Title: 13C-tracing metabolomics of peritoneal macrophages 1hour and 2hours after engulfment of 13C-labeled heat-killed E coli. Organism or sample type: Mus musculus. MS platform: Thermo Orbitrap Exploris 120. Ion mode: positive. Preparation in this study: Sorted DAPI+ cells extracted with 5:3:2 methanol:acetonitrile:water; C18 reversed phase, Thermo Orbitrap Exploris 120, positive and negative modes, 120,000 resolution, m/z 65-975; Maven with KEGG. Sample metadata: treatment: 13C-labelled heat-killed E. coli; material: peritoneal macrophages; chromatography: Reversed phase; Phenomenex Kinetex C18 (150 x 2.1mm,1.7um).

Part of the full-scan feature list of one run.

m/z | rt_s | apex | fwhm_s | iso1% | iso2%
130.134 | 181 | 4.9e4 | 3 | - | -
156.113 | 181 | 4.6e4 | 11 | - | -
245.151 | 181 | 4.5e4 | 5 | - | -
209.103 | 181 | 4.2e4 | 3 | - | -
180.150 | 181 | 4.0e4 | 12 | - | -
214.109 | 181 | 3.8e4 | 11 | - | -
839.636 | 181 | 3.7e4 | 10 | - | -
816.552 | 181 | 5.4e4 | 23 | - | -
836.518 | 181 | 4.2e4 | 3 | - | -
521.512 | 182 | 6.4e4 | 8 | - | -
364.342 | 182 | 4.5e4 | 2 | - | -
538.520 | 182 | 6.2e5 | 9 | 40 | 11
792.555 | 182 | 4.6e5 | 17 | 55 | -
393.206 | 182 | 2.4e5 | 2 | 17 | -
226.012 | 182 | 1.2e5 | 70 | - | -
369.297 | 182 | 6.3e4 | 2 | - | -
172.115 | 182 | 4.4e4 | 3 | - | -
820.524 | 182 | 3.8e4 | 7 | - | -
415.188 | 182 | 1.6e5 | 2 | 19 | -
110.522 | 182 | 4.5e4 | 7 | - | -
856.583 | 183 | 8.2e4 | 12 | 54 | -
301.075 | 183 | 7.6e4 | 9 | - | -
830.568 | 183 | 4.1e5 | 5 | 48 | -
520.509 | 183 | 1.5e5 | 9 | - | -
742.573 | 183 | 1.2e5 | 4 | 46 | -
767.576 | 183 | 1.2e5 | 4 | - | -
395.220 | 183 | 1.1e5 | 2 | - | -
740.557 | 183 | 6.3e4 | 5 | 67 | -
133.033 | 183 | 4.6e4 | 5 | - | -
353.230 | 183 | 4.4e4 | 6 | - | -
397.216 | 183 | 3.8e4 | 1 | - | -
80.618 | 183 | 3.7e4 | 17 | - | -
560.502 | 183 | 6.6e5 | 7 | 37 | 10
828.552 | 183 | 3.7e5 | 5 | 53 | -
780.552 | 183 | 2.9e5 | 38 | - | -
854.569 | 183 | 1.8e5 | 13 | 51 | -
814.537 | 183 | 1.2e5 | 17 | 54 | -
876.551 | 183 | 6.8e4 | 2 | 55 | -
844.619 | 183 | 4.7e4 | 3 | 60 | -
860.614 | 183 | 4.4e4 | 8 | - | -
89.008 | 183 | 3.7e4 | 6 | - | -
884.608 | 184 | 1.2e5 | 4 | 52 | -
426.218 | 184 | 6.1e4 | 4 | - | -
87.092 | 184 | 8.4e5 | 4 | - | -
179.129 | 184 | 2.5e5 | 2 | - | -
194.140 | 184 | 1.9e5 | 4 | - | -
150.103 | 184 | 1.8e5 | 4 | - | -
208.156 | 184 | 1.5e5 | 2 | - | -
862.626 | 184 | 1.5e5 | 4 | 45 | -
166.134 | 184 | 1.2e5 | 2 | - | -
233.151 | 184 | 1.1e5 | 2 | - | -
182.140 | 184 | 6.3e4 | 4 | - | -
156.150 | 184 | 5.8e4 | 6 | - | -
207.160 | 184 | 5.2e4 | 5 | - | -
205.145 | 184 | 5.0e4 | 3 | - | -
168.113 | 184 | 4.8e4 | 6 | - | -
223.167 | 184 | 4.6e4 | 3 | - | -
406.329 | 184 | 4.5e4 | 3 | - | -
127.123 | 184 | 4.4e4 | 3 | - | -
168.150 | 184 | 4.3e4 | 4 | - | -
144.113 | 184 | 4.2e4 | 3 | - | -
208.119 | 184 | 4.0e4 | 3 | - | -
162.103 | 184 | 3.8e4 | 3 | - | -
206.104 | 184 | 3.7e4 | 2 | - | -
159.066 | 185 | 3.6e4 | 6 | - | -
110.522 | 185 | 4.0e4 | 2 | - | -
640.195 | 186 | 7.0e4 | 4 | - | -
123.079 | 186 | 4.2e5 | 5 | - | -
100.063 | 186 | 6.0e4 | 6 | - | -
641.196 | 186 | 4.1e4 | 4 | - | -
750.624 | 187 | 3.8e4 | 10 | - | -
832.664 | 187 | 3.8e4 | 17 | - | -
112.520 | 188 | 1.2e5 | 2 | - | -
114.128 | 188 | 1.0e5 | 92 | - | -
733.519 | 188 | 4.0e4 | 1 | - | -
429.373 | 188 | 4.9e4 | 6 | - | -
216.124 | 188 | 4.1e4 | 4 | - | -
763.604 | 188 | 3.8e4 | 2 | - | -
711.506 | 188 | 7.5e4 | 2 | 61 | -
713.983 | 188 | 4.2e4 | 2 | 57 | -
765.054 | 188 | 3.7e4 | 6 | - | -
664.492 | 189 | 5.3e4 | 8 | - | -
691.970 | 189 | 6.6e4 | 2 | 60 | -
830.649 | 189 | 5.5e4 | 8 | 58 | -
689.492 | 190 | 1.1e5 | 2 | 53 | -
112.520 | 190 | 9.8e4 | 3 | - | -
357.147 | 190 | 6.9e4 | 11 | - | -
667.479 | 190 | 1.4e5 | 2 | 81 | -
669.957 | 190 | 7.2e4 | 2 | 90 | -
101.035 | 191 | 4.4e5 | 2 | - | -
138.103 | 191 | 3.5e5 | 3 | - | -
99.092 | 191 | 3.1e5 | 1 | - | -
113.107 | 191 | 2.7e5 | 1 | - | -
129.066 | 191 | 1.9e5 | 2 | - | -
125.107 | 191 | 1.8e5 | 1 | - | -
107.061 | 191 | 1.6e5 | 2 | - | -
142.098 | 191 | 1.4e5 | 1 | - | -
125.071 | 191 | 1.2e5 | 2 | - | -
142.134 | 191 | 1.1e5 | 1 | - | -
139.098 | 191 | 9.1e4 | 2 | - | -
114.074 | 191 | 7.2e4 | 2 | - | -
158.092 | 191 | 5.8e4 | 2 | - | -
127.123 | 191 | 4.5e4 | 5 | - | -
141.066 | 191 | 4.1e4 | 7 | - | -
87.092 | 191 | 9.5e5 | 1 | - | -
112.087 | 191 | 7.2e5 | 3 | 5 | -
111.092 | 191 | 7.1e5 | 3 | 6 | 5
101.071 | 191 | 6.8e5 | 2 | - | -
140.082 | 191 | 4.8e5 | 2 | - | -
610.184 | 191 | 4.6e5 | 8 | - | -
140.118 | 191 | 2.5e5 | 1 | - | -
98.072 | 191 | 1.6e5 | 3 | - | -
169.145 | 191 | 1.6e5 | 4 | - | -
114.103 | 191 | 1.5e5 | 3 | - | -
131.082 | 191 | 1.4e5 | 2 | - | -
101.108 | 191 | 1.2e5 | 1 | - | -
154.134 | 191 | 1.2e5 | 4 | - | -
127.087 | 191 | 7.9e4 | 4 | - | -
119.082 | 191 | 6.7e4 | 3 | - | -
130.134 | 191 | 5.1e4 | 4 | - | -
156.150 | 191 | 5.1e4 | 4 | - | -
117.066 | 191 | 4.6e4 | 4 | - | -
129.102 | 191 | 4.5e4 | 9 | - | -
171.160 | 191 | 4.1e4 | 6 | - | -
130.098 | 191 | 4.0e4 | 4 | - | -
149.095 | 191 | 4.0e4 | 4 | - | -
143.082 | 191 | 3.8e4 | 3 | - | -
645.466 | 191 | 1.6e5 | 2 | 63 | -
175.098 | 191 | 1.3e5 | 5 | - | -
218.104 | 191 | 4.5e4 | 5 | - | -
243.135 | 191 | 4.3e4 | 6 | - | -
166.117 | 191 | 3.9e4 | 6 | - | -
612.181 | 191 | 1.8e5 | 8 | 38 | 14
647.944 | 191 | 1.4e5 | 2 | 46 | -
633.151 | 191 | 1.2e5 | 2 | 47 | 24
628.195 | 192 | 2.9e5 | 2 | 48 | 33
471.366 | 192 | 5.2e4 | 2 | - | -
656.227 | 192 | 3.9e4 | 2 | - | -
754.061 | 192 | 3.6e4 | 3 | - | -
611.185 | 192 | 2.3e5 | 9 | - | -
205.145 | 192 | 4.1e4 | 6 | - | -
623.453 | 192 | 2.1e5 | 2 | 64 | -
249.182 | 192 | 5.2e4 | 5 | - | -
237.182 | 192 | 4.2e4 | 11 | - | -
625.931 | 193 | 1.2e5 | 2 | 76 | -
216.124 | 193 | 4.1e4 | 3 | - | -
601.440 | 193 | 2.2e5 | 2 | 70 | -
471.105 | 193 | 1.9e5 | 2 | 20 | 55
603.918 | 193 | 1.4e5 | 2 | 69 | -
172.115 | 193 | 2.6e5 | 2 | - | -
510.437 | 193 | 4.6e4 | 1 | - | -
204.088 | 193 | 4.6e4 | 5 | - | -
427.267 | 194 | 5.5e4 | 35 | - | -
112.520 | 194 | 1.3e5 | 2 | - | -
579.427 | 194 | 2.3e5 | 2 | 71 | -
581.904 | 194 | 1.9e5 | 2 | 61 | -
243.134 | 194 | 3.7e4 | 4 | - | -
584.382 | 195 | 5.6e4 | 1 | - | -
245.151 | 195 | 5.3e4 | 17 | - | -
209.103 | 195 | 5.2e4 | 28 | - | -
232.156 | 195 | 4.9e4 | 9 | - | -
214.108 | 195 | 3.7e4 | 10 | - | -
110.522 | 195 | 5.9e4 | 8 | - | -
133.033 | 195 | 3.7e4 | 4 | - | -
227.104 | 195 | 3.6e4 | 11 | - | -
557.413 | 195 | 2.7e5 | 2 | 68 | -
140.068 | 195 | 1.3e5 | 13 | - | -
353.230 | 195 | 5.1e4 | 13 | - | -
105.043 | 195 | 4.3e4 | 18 | - | -
427.339 | 195 | 4.0e4 | 2 | - | -
824.539 | 195 | 3.7e4 | 8 | - | -
559.891 | 195 | 1.8e5 | 2 | 62 | -
562.369 | 195 | 4.9e4 | 2 | - | -
127.123 | 196 | 4.6e4 | 5 | - | -
126.103 | 196 | 9.0e5 | 3 | - | -
87.092 | 196 | 8.3e5 | 5 | - | -
112.087 | 196 | 6.8e5 | 3 | - | -
111.092 | 196 | 6.8e5 | 3 | - | -
99.092 | 196 | 2.7e5 | 5 | - | -
140.118 | 196 | 2.1e5 | 1 | - | -
194.140 | 196 | 2.0e5 | 14 | - | -
114.103 | 196 | 1.7e5 | 3 | - | -
125.107 | 196 | 1.4e5 | 2 | - | -
112.520 | 196 | 1.1e5 | 2 | - | -
196.156 | 196 | 1.0e5 | 5 | - | -
101.108 | 196 | 9.7e4 | 5 | - | -
139.098 | 196 | 9.3e4 | 2 | - | -
130.098 | 196 | 4.7e4 | 10 | - | -
144.113 | 196 | 4.4e4 | 10 | - | -
684.203 | 196 | 4.3e4 | 19 | - | -
156.150 | 196 | 4.0e4 | 4 | - | -
133.530 | 196 | 3.9e4 | 3 | - | -
535.400 | 196 | 2.5e5 | 2 | 85 | -
537.878 | 197 | 2.6e5 | 2 | 44 | -
540.356 | 197 | 5.3e4 | 2 | 45 | -
404.236 | 197 | 4.5e4 | 4 | - | -
284.295 | 197 | 1.4e5 | 2 | 16 | -
513.387 | 198 | 2.9e5 | 2 | 61 | -
384.329 | 198 | 4.7e4 | 18 | - | -
487.231 | 198 | 4.2e4 | 2 | - | -
